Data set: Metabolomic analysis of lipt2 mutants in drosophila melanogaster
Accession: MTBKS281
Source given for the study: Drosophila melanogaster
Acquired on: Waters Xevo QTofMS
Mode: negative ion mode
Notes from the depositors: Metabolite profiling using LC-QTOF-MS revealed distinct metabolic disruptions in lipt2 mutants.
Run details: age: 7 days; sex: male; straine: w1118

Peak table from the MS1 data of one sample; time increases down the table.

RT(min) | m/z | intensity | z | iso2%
11.26 | 61.017 | 2.0e0 | - | -
11.27 | 89.023 | 1.8e1 | - | -
11.27 | 101.058 | 5.1e0 | - | -
11.29 | 244.157 | 1.3e1 | - | -
11.29 | 74.943 | 9.1e0 | - | -
11.29 | 96.966 | 6.1e0 | - | -
11.30 | 87.013 | 1.0e1 | - | -
11.30 | 160.936 | 9.1e0 | - | -
11.32 | 96.043 | 2.0e0 | - | -
11.34 | 119.036 | 2.4e1 | - | -
11.34 | 94.926 | 7.6e0 | - | -
11.34 | 321.008 | 5.1e0 | - | -
11.34 | 193.817 | 2.0e0 | - | -
11.35 | 184.067 | 1.3e1 | - | -
11.35 | 100.041 | 4.7e0 | - | -
11.36 | 280.135 | 2.4e1 | - | -
11.36 | 238.991 | 1.5e1 | - | -
11.36 | 131.942 | 5.1e0 | - | -
11.37 | 120.931 | 8.0e0 | - | -
11.37 | 179.842 | 6.1e0 | - | -
11.37 | 158.862 | 2.0e0 | - | -
11.38 | 89.026 | 1.8e1 | - | -
11.38 | 87.047 | 1.0e1 | - | -
11.39 | 116.972 | 2.1e1 | - | -
11.39 | 219.047 | 1.2e1 | - | -
11.39 | 92.926 | 1.0e1 | - | -
11.41 | 108.903 | 2.8e1 | - | -
11.41 | 165.015 | 1.7e1 | - | -
11.41 | 137.029 | 1.4e1 | - | -
11.41 | 272.112 | 1.1e1 | - | -
11.41 | 91.000 | 5.1e0 | - | -
11.42 | 118.968 | 1.1e1 | - | -
11.42 | 143.974 | 9.1e0 | - | -
11.43 | 100.933 | 2.8e1 | - | -
11.43 | 169.052 | 1.3e1 | - | -
11.43 | 191.085 | 6.8e0 | - | -
11.43 | 240.955 | 5.1e0 | - | -
11.43 | 224.980 | 4.1e0 | - | -
11.44 | 118.973 | 9.2e0 | - | -
11.44 | 341.125 | 2.0e0 | - | -
11.45 | 92.930 | 1.0e1 | - | -
11.45 | 144.066 | 5.1e0 | - | -
11.45 | 181.836 | 3.0e0 | - | -
11.45 | 83.029 | 2.0e0 | - | -
11.48 | 126.093 | 1.2e1 | - | -
11.48 | 60.019 | 8.9e0 | - | -
11.48 | 184.061 | 7.2e0 | - | -
11.48 | 111.025 | 4.1e0 | - | -
11.48 | 231.079 | 4.1e0 | - | -
11.48 | 134.048 | 2.0e0 | - | -
11.49 | 139.079 | 1.0e1 | - | -
11.49 | 103.044 | 3.0e0 | - | -
11.49 | 116.893 | 3.0e0 | - | -
11.49 | 168.852 | 3.0e0 | - | -
11.50 | 134.894 | 1.0e1 | - | -
11.50 | 136.891 | 9.1e0 | - | -
11.50 | 244.147 | 8.1e0 | - | -
11.51 | 527.963 | 2.7e1 | - | -
11.51 | 108.899 | 2.4e1 | - | -
11.51 | 217.051 | 2.3e1 | - | -
11.51 | 99.044 | 1.1e1 | - | -
11.51 | 565.932 | 1.0e1 | - | -
11.51 | 617.880 | 9.1e0 | - | -
11.51 | 161.075 | 6.1e0 | - | -
11.51 | 115.036 | 6.1e0 | - | -
11.51 | 238.120 | 6.1e0 | - | -
11.51 | 144.392 | 2.0e0 | - | -
11.52 | 115.008 | 4.1e0 | - | -
11.53 | 132.947 | 2.7e1 | - | -
11.53 | 558.901 | 1.5e1 | - | -
11.53 | 145.087 | 1.3e1 | - | -
11.53 | 191.090 | 1.2e1 | - | -
11.53 | 618.904 | 9.1e0 | - | -
11.53 | 209.000 | 7.1e0 | - | -
11.53 | 96.961 | 4.1e0 | - | -
11.55 | 102.956 | 1.6e1 | - | -
11.55 | 120.928 | 5.1e0 | - | -
11.55 | 112.897 | 5.1e0 | - | -
11.55 | 274.042 | 2.0e0 | - | -
11.56 | 240.117 | 1.0e1 | - | -
11.56 | 105.022 | 6.1e0 | - | -
11.56 | 162.842 | 3.0e0 | - | -
11.56 | 324.939 | 2.0e0 | - | -
11.57 | 338.932 | 4.9e0 | - | -
11.57 | 126.045 | 2.0e0 | - | -
11.58 | 112.983 | 2.5e1 | - | -
11.58 | 259.810 | 3.0e0 | - | -
11.59 | 142.019 | 2.5e1 | - | -
11.59 | 184.063 | 1.6e1 | - | -
11.59 | 350.138 | 1.3e1 | - | -
11.61 | 171.068 | 3.0e1 | - | -
11.61 | 101.028 | 7.1e0 | - | -
11.62 | 238.988 | 1.1e1 | - | -
11.62 | 87.012 | 1.0e1 | - | -
11.62 | 204.099 | 6.1e0 | - | -
11.62 | 143.980 | 6.1e0 | - | -
11.62 | 127.079 | 5.3e0 | - | -
11.63 | 134.945 | 1.9e1 | - | -
11.64 | 197.806 | 2.5e1 | - | -
11.64 | 134.891 | 1.0e1 | - | -
